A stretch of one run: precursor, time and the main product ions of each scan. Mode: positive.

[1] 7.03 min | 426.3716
• 85.034,100
• 93.075,7
• 109.105,13
• 121.105,9
• 133.106,14
• 135.083,10
• 143.088,7
• 144.106,17
• 147.121,9
• 149.100,28
• 149.138,8
• 151.079,15
• 161.136,18
• 175.115,16
• 175.155,7
• 185.140,7
• 189.130,13
• 191.110,8
• 191.182,8
• 337.206,8
• 367.288,10
• 411.332,8

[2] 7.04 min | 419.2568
• 95.090,21
• 107.090,14
• 109.107,21
• 119.089,12
• 123.122,17
• 133.105,15
• 135.122,15
• 147.121,21
• 149.135,11
• 161.136,19
• 175.153,15
• 187.152,12
• 195.106,13
• 197.085,100
• 198.087,13
• 201.166,13
• 215.184,17
• 231.104,13
• 235.099,19
• 243.213,12
• 399.328,57
• 400.336,12

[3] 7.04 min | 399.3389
• 81.075,42
• 95.090,44
• 107.090,73
• 109.106,56
• 119.091,51
• 121.105,51
• 123.121,49
• 133.105,61
• 135.121,78
• 145.105,40
• 147.121,89
• 149.136,72
• 159.120,41
• 161.136,100
• 163.153,39
• 175.152,55
• 189.167,55
• 201.167,42
• 203.183,42
• 215.182,89
• 257.228,33
• 289.219,37

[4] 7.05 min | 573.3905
• 89.064,6
• 103.080,23
• 117.094,9
• 131.074,100
• 132.078,11
• 133.090,7
• 140.074,5
• 175.138,6
• 189.117,12
• 195.128,4
• 239.152,8
• 261.135,6
• 327.182,8
• 443.266,5
• 461.276,6
• 493.304,6
• 501.302,5
• 519.317,5
• 569.848,12
• 570.343,19
• 570.841,14
• 571.348,12

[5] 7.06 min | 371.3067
• 81.075,44
• 95.090,73
• 105.074,39
• 107.090,70
• 109.105,76
• 119.089,65
• 121.106,81
• 133.105,100
• 135.120,97
• 147.120,71
• 149.135,62
• 159.120,54
• 161.136,93
• 163.151,40
• 173.136,40
• 175.152,45
• 187.151,52
• 189.167,39
• 201.167,63
• 215.184,94
• 243.215,41
• 261.188,45

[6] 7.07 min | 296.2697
• 96.049,5
• 110.064,22
• 124.081,4
• 250.256,18
• 278.250,100
• 279.254,19

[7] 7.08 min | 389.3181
• 95.090,26
• 107.090,30
• 109.106,26
• 119.089,23
• 121.105,28
• 133.105,35
• 135.121,47
• 147.120,48
• 149.136,40
• 159.121,23
• 161.136,46
• 163.151,22
• 175.151,32
• 187.150,25
• 201.167,28
• 215.183,40
• 229.199,20
• 261.188,27
• 321.260,20
• 339.270,18
• 371.295,100
• 372.299,25

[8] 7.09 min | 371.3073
• 81.075,42
• 93.075,51
• 95.091,62
• 105.074,52
• 107.090,81
• 109.106,81
• 119.089,57
• 121.105,68
• 133.105,94
• 135.121,100
• 145.105,49
• 147.120,96
• 149.136,99
• 159.121,64
• 161.136,99
• 163.151,47
• 175.153,54
• 187.152,46
• 201.167,56
• 215.183,86
• 235.171,42
• 261.187,45

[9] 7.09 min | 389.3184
• 95.090,30
• 105.074,19
• 107.090,30
• 109.105,33
• 119.089,25
• 121.105,36
• 133.105,40
• 135.121,48
• 145.105,18
• 147.121,49
• 149.136,44
• 159.121,21
• 161.136,40
• 163.152,20
• 175.151,30
• 187.151,17
• 201.168,24
• 215.183,39
• 235.173,19
• 261.188,29
• 371.297,100
• 372.301,24

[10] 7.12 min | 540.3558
• 86.101,21
• 87.049,18
• 99.087,13
• 103.044,16
• 108.090,12
• 117.095,36
• 131.075,17
• 132.106,100
• 133.103,11
• 157.126,14
• 175.134,19
• 209.093,9
• 361.185,13
• 389.254,9
• 419.232,9
• 477.272,12
• 504.327,43
• 504.831,13
• 505.326,11
• 511.337,21
• 511.841,13
• 537.387,10

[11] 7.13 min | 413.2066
• 105.072,50
• 107.090,86
• 109.106,48
• 119.090,68
• 121.104,50
• 123.048,56
• 133.105,46
• 135.122,80
• 147.120,64
• 155.013,41
• 159.124,56
• 161.139,100
• 187.149,41
• 191.113,44
• 255.211,49
• 411.257,51

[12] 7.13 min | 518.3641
• 59.057,26
• 87.048,32
• 99.085,53
• 103.043,40
• 117.095,84
• 121.106,26
• 131.076,33
• 133.106,26
• 147.120,28
• 157.126,75
• 175.138,100
• 317.156,26
• 375.202,25
• 482.317,52
• 482.827,29
• 489.326,41
• 489.822,37
• 491.289,32
• 515.285,26
• 515.339,40
• 515.377,65
• 516.374,70

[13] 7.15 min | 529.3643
• 88.044,8
• 98.988,13
• 103.044,6
• 155.015,21
• 173.025,12
• 175.137,4
• 267.273,5
• 341.307,100
• 342.313,48
• 343.316,8
• 354.305,19
• 355.310,6
• 361.185,6
• 419.222,8
• 421.274,6
• 477.264,8
• 526.319,4
• 527.300,6

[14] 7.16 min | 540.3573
• 86.101,21
• 87.048,51
• 95.090,21
• 99.085,35
• 103.044,48
• 115.081,22
• 117.094,74
• 121.106,19
• 132.106,100
• 135.122,37
• 163.100,22
• 175.136,35
• 203.074,21
• 361.188,36
• 419.237,19
• 477.262,31
• 504.330,52
• 511.336,53
• 511.843,30
• 535.307,24
• 537.342,18

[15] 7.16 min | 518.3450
• 87.047,44
• 99.087,38
• 103.042,31
• 108.088,37
• 109.105,37
• 115.079,34
• 117.094,100
• 131.076,35
• 157.125,75
• 175.137,53
• 317.159,55
• 353.202,27
• 375.197,28
• 433.245,41
• 482.327,38
• 482.818,26
• 489.325,42
• 489.824,25
• 491.285,34
• 515.277,38
• 515.369,88
• 516.357,44

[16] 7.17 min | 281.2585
• 81.075,20
• 83.091,9
• 93.074,10
• 95.091,23
• 97.033,15
• 97.069,9
• 107.053,8
• 107.090,18
• 109.067,14
• 109.106,19
• 111.048,15
• 119.090,10
• 121.104,9
• 125.064,12
• 147.122,11
• 155.112,15
• 211.172,25
• 223.172,21
• 225.188,100
• 226.191,8
• 237.190,11
• 239.203,30

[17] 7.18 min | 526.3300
• 98.989,5
• 155.014,10
• 173.025,6
• 184.077,100
• 185.081,5
• 341.308,69
• 342.311,17
• 354.306,8
• 523.328,5
• 524.335,4

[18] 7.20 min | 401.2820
• 135.121,6
• 137.064,6
• 149.137,5
• 151.079,100
• 152.083,10
• 177.094,9
• 191.110,33
• 205.125,11

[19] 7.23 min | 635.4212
• 99.085,5
• 103.080,19
• 117.096,15
• 131.075,82
• 133.087,7
• 175.135,10
• 194.111,5
• 201.102,5
• 230.120,6
• 259.139,14
• 288.159,5
• 306.279,7
• 327.182,5
• 367.342,8
• 570.374,5
• 599.391,100
• 599.893,64
• 600.391,35
• 600.896,5
• 632.394,15
• 632.452,6
• 633.425,8

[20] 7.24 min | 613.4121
• 89.063,5
• 103.043,5
• 103.080,15
• 117.095,9
• 131.074,100
• 132.077,8
• 175.136,9
• 189.117,7
• 201.099,10
• 230.119,10
• 259.142,7
• 288.162,9
• 319.229,7
• 354.266,6
• 403.236,7
• 548.365,5
• 577.378,99
• 577.879,75
• 578.381,33
• 578.877,10
• 609.380,4
• 611.363,6

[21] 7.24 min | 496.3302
• 98.989,59
• 109.105,67
• 116.076,68
• 155.014,100
• 331.181,39
• 345.239,28
• 389.213,35
• 462.265,40
• 467.302,38
• 467.346,31
• 493.305,41
• 494.301,31

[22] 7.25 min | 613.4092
• 89.066,5
• 103.079,17
• 117.094,14
• 131.074,81
• 132.080,5
• 132.107,7
• 175.138,6
• 189.115,7
• 194.117,5
• 201.101,13
• 230.120,8
• 259.139,10
• 288.163,9
• 327.181,4
• 577.377,100
• 577.879,58
• 578.380,31
• 578.880,8
• 611.371,7

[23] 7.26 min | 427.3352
• 109.106,4
• 123.122,6
• 133.105,5
• 135.084,5
• 135.120,9
• 149.100,12
• 151.079,100
• 152.082,10
• 163.079,5
• 175.115,12
• 189.132,7
• 191.110,17

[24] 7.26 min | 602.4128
• 103.081,22
• 117.095,16
• 131.075,100
• 132.078,8
• 135.120,7
• 167.148,6
• 175.139,7
• 189.116,11
• 213.190,6
• 247.246,10
• 265.256,36
• 266.259,7
• 283.266,54
• 284.269,11
• 313.156,23
• 403.230,6
• 562.855,9
• 563.349,8
• 598.865,16
• 599.362,22
• 599.860,11
• 600.366,6

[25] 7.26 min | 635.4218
• 87.048,7
• 103.080,9
• 115.078,7
• 117.095,20
• 131.074,72
• 132.106,6
• 133.091,8
• 161.136,7
• 175.136,12
• 230.116,8
• 259.144,11
• 339.225,34
• 353.195,9
• 357.235,54
• 375.211,7
• 375.250,22
• 599.388,100
• 599.890,69
• 600.394,27
• 632.449,7
• 633.363,13
• 633.434,11

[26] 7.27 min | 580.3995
• 103.080,16
• 115.080,5
• 117.095,7
• 131.075,100
• 132.079,7
• 132.106,6
• 175.137,9
• 189.116,6
• 327.176,6
• 387.362,7
• 403.228,6
• 491.349,6
• 540.839,7
• 541.342,10
• 576.851,6
• 577.355,32
• 577.855,16
• 578.354,7

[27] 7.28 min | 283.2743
• 69.076,17
• 79.060,18
• 81.075,29
• 83.091,38
• 93.075,38
• 95.090,36
• 97.070,34
• 97.106,38
• 107.090,42
• 109.105,25
• 111.085,18
• 121.105,41
• 125.100,19
• 135.121,60
• 139.116,22
• 149.137,38
• 153.132,16
• 163.152,25
• 177.168,15
• 225.189,12
• 247.245,11
• 281.251,100

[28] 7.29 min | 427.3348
• 135.120,5
• 151.079,100
• 152.083,9
• 165.095,6
• 177.095,5
• 191.110,20
• 205.125,10
• 339.223,5

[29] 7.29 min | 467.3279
• 149.100,8
• 151.080,6
• 317.248,100
• 318.252,17
• 465.299,12

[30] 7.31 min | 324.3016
• 62.067,15
• 67.060,20
• 79.059,13
• 81.075,64
• 83.090,13
• 91.059,17
• 93.075,24
• 95.090,100
• 105.074,19
• 107.090,22
• 109.105,47
• 119.089,18
• 121.105,21
• 123.121,17
• 133.105,23
• 135.121,19
• 147.120,18
• 161.136,14
• 186.225,12
• 263.240,14
• 306.282,86
• 307.267,31

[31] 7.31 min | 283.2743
• 69.076,27
• 79.060,19
• 81.075,22
• 83.091,33
• 93.075,30
• 95.090,35
• 97.069,29
• 97.106,22
• 107.090,34
• 109.105,21
• 111.085,16
• 111.120,7
• 121.105,50
• 125.101,12
• 135.122,40
• 139.117,18
• 149.137,28
• 153.130,11
• 163.152,22
• 177.168,7
• 225.187,8
• 281.251,100

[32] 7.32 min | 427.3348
• 133.107,6
• 135.121,5
• 147.119,5
• 151.079,100
• 152.083,12
• 165.094,14
• 177.095,8
• 191.110,23
• 205.126,11
• 339.224,6
• 357.232,4

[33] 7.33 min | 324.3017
• 62.067,18
• 67.060,32
• 79.059,17
• 81.075,81
• 83.090,13
• 91.059,18
• 93.075,26
• 95.090,100
• 105.074,18
• 107.090,19
• 109.105,52
• 119.089,22
• 121.105,18
• 123.120,20
• 133.105,27
• 135.120,14
• 137.136,10
• 147.121,15
• 161.136,15
• 186.224,15
• 306.282,78
• 307.269,23

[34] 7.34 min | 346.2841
• 105.074,53
• 123.085,83
• 151.081,63
• 179.147,100
• 293.209,45

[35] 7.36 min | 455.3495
• 107.090,5
• 115.041,100
• 147.121,6
• 149.016,6
• 151.080,5
• 161.138,5
• 165.097,5
• 199.138,11
• 363.290,18
• 364.292,5
• 453.266,4

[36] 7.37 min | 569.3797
• 87.049,51
• 89.064,29
• 99.083,40
• 103.045,46
• 108.090,44
• 117.095,100
• 137.111,32
• 157.127,42
• 163.102,28
• 165.095,99
• 175.138,55
• 233.179,31
• 313.200,28
• 361.189,64
• 419.227,52
• 477.274,28
• 533.849,41
• 535.309,32
• 540.356,85
• 540.863,51
• 541.365,29
• 567.439,22

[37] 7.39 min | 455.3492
• 81.073,12
• 95.090,14
• 107.091,16
• 109.106,15
• 115.041,100
• 119.091,15
• 121.104,14
• 123.121,11
• 133.105,22
• 135.121,14
• 137.137,16
• 145.107,9
• 149.099,16
• 161.136,11
• 165.091,11
• 173.137,10
• 191.110,13
• 205.126,13
• 227.184,8
• 363.291,20
• 438.305,14
• 453.266,14

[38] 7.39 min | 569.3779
• 79.069,20
• 87.049,33
• 99.086,50
• 103.043,25
• 108.092,24
• 117.095,71
• 135.088,20
• 157.102,24
• 157.127,23
• 165.095,100
• 166.096,31
• 175.136,47
• 201.164,20
• 303.140,22
• 361.186,32
• 419.225,41
• 477.266,21
• 533.353,36
• 533.856,23
• 535.315,55
• 540.358,64
• 540.863,53

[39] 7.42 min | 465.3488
• 95.089,5
• 121.104,6
• 145.106,5
• 149.099,15
• 149.138,6
• 150.104,6
• 155.015,9
• 165.057,6
• 165.096,24
• 175.117,8
• 189.130,8
• 201.097,5
• 294.319,100
• 295.320,14
• 312.325,10
• 313.211,5
• 317.249,7
• 381.277,14
• 392.293,10
• 427.355,7
• 448.306,5
• 463.305,15

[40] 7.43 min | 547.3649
• 87.047,24
• 99.085,16
• 103.044,16
• 104.114,17
• 108.094,16
• 115.079,20
• 117.096,33
• 133.974,17
• 175.146,16
• 184.077,100
• 215.171,13
• 433.238,14
• 487.280,20
• 491.282,19
• 518.364,17
• 544.361,19
• 545.264,14
• 545.346,24

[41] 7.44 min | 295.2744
• 69.077,10
• 81.075,13
• 95.054,10
• 95.090,25
• 97.032,16
• 97.068,10
• 105.075,12
• 107.054,12
• 109.069,19
• 109.105,26
• 111.047,12
• 113.065,10
• 121.107,16
• 125.064,22
• 133.106,12
• 173.139,9
• 211.171,12
• 223.171,38
• 225.189,100
• 226.192,9
• 239.204,30
• 253.219,14

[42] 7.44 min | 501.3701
• 99.091,6
• 131.076,8
• 337.265,8
• 338.259,8
• 467.312,16
• 467.813,10
• 498.368,12
• 499.327,43
• 499.376,100

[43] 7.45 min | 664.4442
• 103.080,15
• 117.096,15
• 131.074,100
• 132.077,6
• 189.113,7
• 230.120,10
• 247.157,5
• 288.160,8
• 327.184,8
• 355.220,10
• 365.207,8
• 373.226,5
• 383.217,8
• 443.260,6
• 537.321,5
• 628.410,81
• 628.914,65
• 629.419,29
• 629.922,5
• 661.424,15
• 662.392,6
• 662.475,7

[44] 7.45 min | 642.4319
• 89.064,7
• 103.078,10
• 117.096,16
• 131.075,70
• 133.091,7
• 165.094,15
• 175.138,11
• 189.113,9
• 199.026,7
• 259.141,10
• 279.233,7
• 321.244,35
• 322.244,10
• 343.226,14
• 346.274,49
• 347.278,8
• 469.366,24
• 470.369,12
• 606.399,100
• 606.901,60
• 607.396,22
• 607.904,10

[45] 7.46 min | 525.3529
• 87.049,9
• 95.089,8
• 104.110,23
• 117.094,11
• 125.002,8
• 131.074,12
• 175.138,8
• 184.032,8
• 184.076,100
• 233.177,7
• 341.306,25
• 354.315,8
• 389.265,7
• 447.256,12
• 496.329,20
• 496.834,13

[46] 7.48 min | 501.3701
• 79.069,8
• 87.050,16
• 99.085,15
• 117.095,13
• 126.027,8
• 151.080,9
• 157.124,10
• 482.373,9
• 498.330,11
• 498.369,10
• 499.275,8
• 499.377,100

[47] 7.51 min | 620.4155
• 103.080,9
• 117.096,41
• 131.074,44
• 175.136,18
• 321.244,31
• 331.954,14
• 353.205,10
• 393.968,20
• 413.976,14
• 415.972,25
• 455.984,24
• 457.983,9
• 475.997,22
• 477.990,42
• 540.007,100
• 541.006,13
• 558.019,45
• 584.386,67
• 584.885,41
• 585.390,15
• 591.389,9
• 617.412,14

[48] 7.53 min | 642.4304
• 87.046,23
• 103.044,38
• 117.095,100
• 131.074,54
• 165.093,25
• 175.137,96
• 189.116,17
• 199.025,27
• 233.178,37
• 279.234,22
• 313.200,20
• 333.155,19
• 346.275,26
• 369.171,24
• 391.200,20
• 469.368,59
• 542.253,28
• 606.397,78
• 606.897,68
• 613.407,51
• 613.905,31
• 639.392,17

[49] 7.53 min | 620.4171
• 87.049,15
• 103.043,21
• 108.089,12
• 117.095,53
• 131.075,16
• 175.138,22
• 233.178,11
• 321.241,14
• 331.956,12
• 393.971,19
• 413.977,11
• 415.973,18
• 455.984,11
• 475.997,25
• 477.990,33
• 540.004,100
• 541.013,15
• 558.015,45
• 584.383,42
• 584.886,20
• 591.393,11
• 591.902,14

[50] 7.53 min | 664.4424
• 87.050,18
• 99.087,12
• 108.091,14
• 115.077,15
• 117.094,100
• 131.076,21
• 133.090,18
• 175.136,30
• 186.128,16
• 233.178,23
• 377.184,16
• 551.306,23
• 603.404,13
• 609.341,25
• 625.443,15
• 628.410,16
• 628.915,15
• 635.423,35
• 635.922,15
• 661.447,19
• 662.427,22
• 662.473,22

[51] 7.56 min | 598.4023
• 87.049,24
• 99.083,25
• 103.044,32
• 108.091,50
• 115.079,22
• 117.096,100
• 123.048,20
• 137.112,30
• 157.126,70
• 175.136,67
• 208.068,20
• 233.178,28
• 255.161,23
• 303.143,28
• 337.258,31
• 361.184,27
• 462.271,81
• 463.274,24
• 562.368,38
• 569.379,45
• 569.878,39
• 595.294,26

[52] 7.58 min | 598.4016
• 87.049,72
• 99.085,40
• 103.043,51
• 108.090,31
• 115.079,27
• 117.095,81
• 137.110,22
• 157.126,39
• 175.135,91
• 205.109,23
• 233.177,43
• 313.201,29
• 337.255,32
• 361.183,35
• 389.256,23
• 419.226,35
• 462.267,100
• 477.266,30
• 535.310,22
• 562.375,22
• 569.379,77
• 569.875,42

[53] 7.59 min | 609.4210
• 99.087,24
• 103.043,100
• 115.080,37
• 117.096,63
• 163.101,27
• 175.135,53
• 231.087,24
• 249.140,22
• 337.233,37
• 347.170,69
• 357.253,22
• 405.217,83
• 406.216,21
• 463.254,80
• 521.291,94
• 579.339,91
• 605.863,23
• 606.362,80
• 606.869,42
• 607.316,50
• 607.375,53
• 607.454,90

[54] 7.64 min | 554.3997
• 87.048,86
• 99.086,31
• 117.097,100
• 131.075,62
• 135.122,30
• 157.126,88
• 175.139,56
• 525.350,77
• 525.854,30
• 552.349,29

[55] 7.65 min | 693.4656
• 103.080,12
• 115.078,6
• 117.094,9
• 131.075,100
• 133.089,5
• 175.138,6
• 189.114,6
• 255.156,5
• 305.171,5
• 385.232,5
• 403.233,5
• 443.262,5
• 657.432,46
• 657.858,5
• 657.934,34
• 658.438,20
• 689.918,5
• 690.412,6
• 691.422,11

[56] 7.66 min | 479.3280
• 67.062,6
• 81.074,5
• 107.090,7
• 121.103,6
• 165.097,24
• 166.097,10
• 175.154,5
• 191.112,5
• 233.086,5
• 308.327,6
• 327.196,18
• 395.258,100
• 396.224,5
• 396.261,23
• 461.298,6

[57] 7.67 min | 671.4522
• 103.043,11
• 103.081,21
• 117.095,13
• 131.074,82
• 132.077,12
• 175.135,17
• 259.143,9
• 277.212,14
• 288.159,6
• 327.185,7
• 403.233,7
• 635.413,100
• 635.915,54
• 636.420,33
• 667.903,7
• 668.405,9

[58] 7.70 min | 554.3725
• 89.066,35
• 95.092,27
• 133.106,33
• 157.127,25
• 389.211,28
• 389.252,28
• 517.299,32
• 525.353,100
• 525.857,38
• 551.352,29

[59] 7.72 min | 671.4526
• 87.049,44
• 99.083,24
• 103.043,51
• 103.080,22
• 108.090,45
• 115.080,49
• 117.095,100
• 131.075,60
• 137.111,19
• 157.124,20
• 175.101,23
• 175.137,74
• 233.176,51
• 333.161,18
• 337.237,27
• 391.189,19
• 635.421,50
• 635.921,35
• 642.420,22
• 642.933,19
• 643.435,16
• 669.397,18

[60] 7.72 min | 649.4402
• 87.048,27
• 99.082,21
• 103.043,29
• 108.090,37
• 117.094,69
• 131.075,89
• 132.078,22
• 157.127,25
• 175.135,86
• 233.179,46
• 235.123,19
• 277.218,19
• 279.233,16
• 280.244,21
• 405.213,18
• 613.402,83
• 613.907,100
• 614.407,28
• 620.408,25
• 646.467,16
• 647.380,24
• 647.463,23

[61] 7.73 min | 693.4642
• 86.100,16
• 87.049,28
• 99.084,43
• 103.044,18
• 108.091,39
• 115.078,21
• 117.094,74
• 131.074,26
• 133.091,19
• 157.125,42
• 175.136,100
• 233.176,31
• 306.286,17
• 319.139,16
• 435.214,18
• 493.264,16
• 545.368,17
• 657.432,16
• 664.439,45
• 664.936,16
• 691.435,35
• 691.951,22

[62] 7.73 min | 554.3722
• 117.061,100
• 517.301,78

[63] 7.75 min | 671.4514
• 79.070,6
• 87.051,13
• 99.085,16
• 103.044,17
• 108.090,26
• 115.081,14
• 117.095,51
• 131.075,11
• 133.089,8
• 137.112,12
• 157.126,18
• 175.137,49
• 186.127,9
• 233.180,18
• 333.153,8
• 348.289,100
• 349.291,12
• 449.234,6
• 623.361,11
• 642.435,27
• 642.932,15
• 669.410,7

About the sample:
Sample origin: Mus musculus
MS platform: impact
Study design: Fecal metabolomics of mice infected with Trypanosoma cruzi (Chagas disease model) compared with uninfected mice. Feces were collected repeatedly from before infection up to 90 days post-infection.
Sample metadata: infection phase: post; health: Chagas disease (infected); latitude and longitude as deposited: 32.84 N, 117.26 W; treatment: Trypanosoma cruzi infection (CL+Luc); time: day 21 post-infection; material: feces; extract: 50% methanol; method: LC-MS C18 positive ESI, maXis Impact
Tags: Chagas, fecal, Trypanosoma cruzi
Repository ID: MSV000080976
